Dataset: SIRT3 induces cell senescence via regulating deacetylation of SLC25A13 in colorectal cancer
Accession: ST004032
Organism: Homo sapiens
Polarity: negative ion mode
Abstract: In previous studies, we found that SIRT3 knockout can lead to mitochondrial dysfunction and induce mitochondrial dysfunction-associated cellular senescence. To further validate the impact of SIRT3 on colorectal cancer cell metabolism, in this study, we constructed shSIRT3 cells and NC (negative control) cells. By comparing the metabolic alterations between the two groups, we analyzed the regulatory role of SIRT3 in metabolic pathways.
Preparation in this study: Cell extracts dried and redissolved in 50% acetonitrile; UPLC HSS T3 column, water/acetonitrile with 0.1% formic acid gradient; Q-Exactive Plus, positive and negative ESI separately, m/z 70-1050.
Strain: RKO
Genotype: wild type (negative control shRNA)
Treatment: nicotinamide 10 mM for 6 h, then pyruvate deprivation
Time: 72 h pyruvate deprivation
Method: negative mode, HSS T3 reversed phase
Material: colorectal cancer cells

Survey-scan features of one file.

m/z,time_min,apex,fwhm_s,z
270.9559,1.40,1.6e5,9,-
148.9782,1.42,1.5e6,5,-
275.8229,1.42,7.4e5,7,-
263.9591,1.42,3.8e5,12,-
426.9828,1.42,3.4e5,7,-
217.0815,1.42,2.5e5,8,-
226.9770,1.44,2.1e6,9,-
116.0698,1.44,8.8e5,19,-
269.0744,1.44,2.1e5,8,-
182.0209,1.44,2.0e5,10,-
202.0705,1.44,1.6e5,8,-
157.8611,1.45,1.3e6,16,-
159.8582,1.45,8.1e5,16,-
247.0923,1.45,6.8e5,10,-
204.9401,1.45,4.5e5,14,-
124.8893,1.45,4.4e5,16,-
156.9736,1.45,3.7e5,22,-
261.9619,1.45,3.6e5,13,-
206.9372,1.45,3.4e5,9,-
282.9566,1.45,2.9e5,4,-
127.8683,1.45,2.7e5,8,-
276.9120,1.45,2.3e5,12,-
399.0446,1.45,1.8e5,23,-
214.9689,1.47,5.7e5,15,-
251.8617,1.47,5.7e5,13,-
330.9587,1.47,5.3e5,35,-
244.0214,1.47,5.3e5,13,-
248.9592,1.47,3.9e5,9,-
272.9281,1.47,2.6e5,13,-
112.0385,1.47,2.1e5,9,-
401.9956,1.47,2.0e5,14,-
232.9431,1.47,2.0e5,9,-
109.0388,1.47,1.9e5,6,-
94.0280,1.47,1.9e5,13,-
99.0432,1.47,1.8e5,10,-
116.0334,1.48,1.4e6,18,-
116.0698,1.48,9.6e5,8,-
258.0587,1.48,6.7e5,7,-
231.0221,1.48,5.4e5,8,-
181.9455,1.48,4.1e5,30,-
166.0162,1.48,4.0e5,5,-
125.8712,1.48,3.7e5,14,-
214.0318,1.48,3.7e5,9,-
272.9082,1.48,2.9e5,22,-
278.9090,1.48,2.7e5,7,-
239.0759,1.48,2.1e5,5,-
306.8865,1.48,1.9e5,7,-
134.0453,1.50,1.6e6,24,-
112.9885,1.50,5.1e5,9,-
89.0185,1.50,4.2e5,6,-
243.0974,1.50,2.6e5,5,-
258.9957,1.51,4.4e5,14,-
266.9407,1.51,3.4e5,12,-
180.9191,1.51,3.3e5,4,-
312.9485,1.51,3.3e5,24,-
127.0130,1.53,1.5e6,27,-
249.8646,1.53,5.9e5,13,-
217.8818,1.53,4.7e5,14,-
162.9552,1.53,2.8e5,12,-
163.0231,1.53,2.2e5,8,-
78.9170,1.53,1.7e5,10,-
180.9156,1.53,1.7e5,9,-
325.0428,1.53,1.6e5,11,-
122.8922,1.55,1.5e6,16,-
380.0137,1.55,1.0e6,31,-
186.9633,1.55,3.5e5,24,-
239.9114,1.55,2.9e5,14,-
253.8588,1.55,2.2e5,11,-
155.0444,1.55,2.1e5,13,-
707.9930,1.55,1.8e5,8,-
290.9664,1.56,1.4e6,38,-
189.0323,1.56,5.5e5,9,-
224.9978,1.56,5.1e5,23,-
244.0926,1.56,4.5e5,7,-
688.0092,1.56,2.8e5,8,-
267.9432,1.56,2.7e5,14,-
326.9827,1.56,2.5e5,9,-
141.9107,1.56,2.1e5,8,-
229.0470,1.56,2.0e5,9,-
152.0335,1.56,1.9e5,9,-
329.0605,1.56,1.7e5,6,-
96.8361,1.58,5.9e5,6,-
276.9693,1.58,3.1e5,13,-
136.8612,1.58,2.1e5,6,-
146.0804,1.58,1.8e5,7,-
89.0195,1.59,1.9e6,10,-
119.9451,1.59,1.1e6,34,-
202.0398,1.59,8.7e5,16,-
132.8660,1.59,6.6e5,16,-
196.0269,1.59,4.3e5,13,-
178.9186,1.59,4.2e5,22,-
328.0788,1.59,4.0e5,8,-
364.0806,1.59,3.8e5,19,-
134.8632,1.59,3.4e5,15,-
207.9296,1.59,3.4e5,8,-
211.8924,1.59,2.4e5,14,-
381.0172,1.59,2.1e5,11,-
299.9536,1.59,2.1e5,12,-
275.8882,1.59,2.1e5,8,-
313.0506,1.59,2.1e5,9,-
260.9927,1.59,1.9e5,10,-
134.0453,1.61,2.1e6,7,1
101.0225,1.61,1.9e6,25,-
129.0173,1.61,9.2e5,7,-
303.9318,1.61,7.3e5,21,-
217.0104,1.61,3.6e5,14,-
225.9137,1.61,2.8e5,17,-
337.0116,1.61,2.7e5,13,-
283.0770,1.61,2.2e5,10,-
221.9959,1.61,1.9e5,17,-
129.9739,1.61,1.9e5,17,-
186.9996,1.62,2.0e6,22,-
174.0002,1.62,8.7e5,21,-
203.0657,1.62,7.6e5,8,-
223.9166,1.62,7.0e5,21,-
215.0083,1.62,3.9e5,21,-
158.0134,1.62,2.6e5,14,-
363.9348,1.62,2.6e5,17,-
229.9708,1.62,2.6e5,13,-
305.9763,1.62,1.8e5,9,-
234.9744,1.62,1.7e5,12,-
158.0440,1.64,1.8e6,9,-
88.9949,1.64,1.4e6,10,-
269.0243,1.64,1.1e6,17,-
89.0262,1.64,9.5e5,12,-
123.0068,1.64,5.6e5,240,-
173.0550,1.64,4.0e5,8,-
89.0175,1.64,3.9e5,13,-
263.0074,1.64,2.4e5,8,-
365.9315,1.64,2.3e5,14,-
198.0522,1.64,2.0e5,8,-
217.1178,1.64,1.9e5,4,-
172.9840,1.64,1.7e5,18,-
308.8839,1.66,8.1e5,19,-
232.9741,1.66,2.8e5,8,-
188.9476,1.66,2.6e5,13,-
311.9637,1.66,2.6e5,15,-
322.0101,1.66,2.2e5,8,-
218.9808,1.66,1.9e5,12,-
267.0239,1.66,1.8e5,9,-
343.9797,1.66,1.7e5,11,-
134.0453,1.67,2.1e6,68,-
243.9667,1.67,1.8e6,8,-
187.0402,1.67,1.8e6,10,-
310.8809,1.67,7.7e5,19,-
134.8928,1.67,6.6e5,17,-
186.0438,1.67,5.1e5,8,-
320.0130,1.67,4.9e5,10,-
99.9239,1.67,3.7e5,16,-
165.0275,1.67,3.2e5,10,-
312.8780,1.67,2.8e5,16,-
112.0149,1.67,2.2e5,7,-
233.0766,1.67,2.2e5,7,-
103.0017,1.67,2.1e5,10,-
203.0407,1.67,2.1e5,4,-
144.0283,1.67,2.0e5,14,-
269.0492,1.67,1.9e5,5,-
171.9451,1.67,1.8e5,7,-
140.0810,1.69,1.8e6,7,-
301.9346,1.69,7.1e5,21,-
265.9582,1.69,6.2e5,12,-
435.0402,1.69,6.1e5,12,-
149.0324,1.69,5.7e5,16,-
179.0544,1.69,5.2e5,13,-
121.9421,1.69,4.2e5,28,-
247.0671,1.69,3.8e5,7,-
328.9600,1.69,3.8e5,12,-
166.0353,1.69,3.7e5,9,-
332.1085,1.69,3.3e5,16,-
327.9579,1.69,3.3e5,9,-
136.8898,1.69,2.6e5,6,-
272.0881,1.69,2.5e5,5,-
305.9288,1.69,2.4e5,13,-
374.0679,1.69,2.2e5,9,-
313.9608,1.69,2.0e5,9,-
465.9697,1.69,2.0e5,10,-
127.0130,1.70,1.8e6,11,-
91.0018,1.70,1.6e6,10,-
201.0498,1.70,9.0e5,9,-
330.0418,1.70,8.6e5,9,-
145.0487,1.70,7.3e5,251,-
335.1081,1.70,6.3e5,9,-
242.0300,1.70,5.4e5,6,-
229.9509,1.70,4.3e5,17,-
227.9717,1.70,3.8e5,15,-
148.9919,1.70,3.2e5,6,-
301.0902,1.70,2.9e5,6,-
273.9153,1.70,2.8e5,14,-
292.9769,1.70,2.6e5,9,-
163.0230,1.70,2.5e5,4,-
323.0712,1.70,2.4e5,7,-
122.0310,1.70,1.9e5,10,-
262.0545,1.72,1.1e6,9,-
187.1071,1.72,7.9e5,9,-
326.9621,1.72,7.3e5,14,-
248.0177,1.72,6.6e5,10,-
233.9454,1.72,6.6e5,24,-
243.9760,1.72,4.1e5,13,-
107.0344,1.72,3.3e5,9,-
394.9495,1.72,2.3e5,14,-
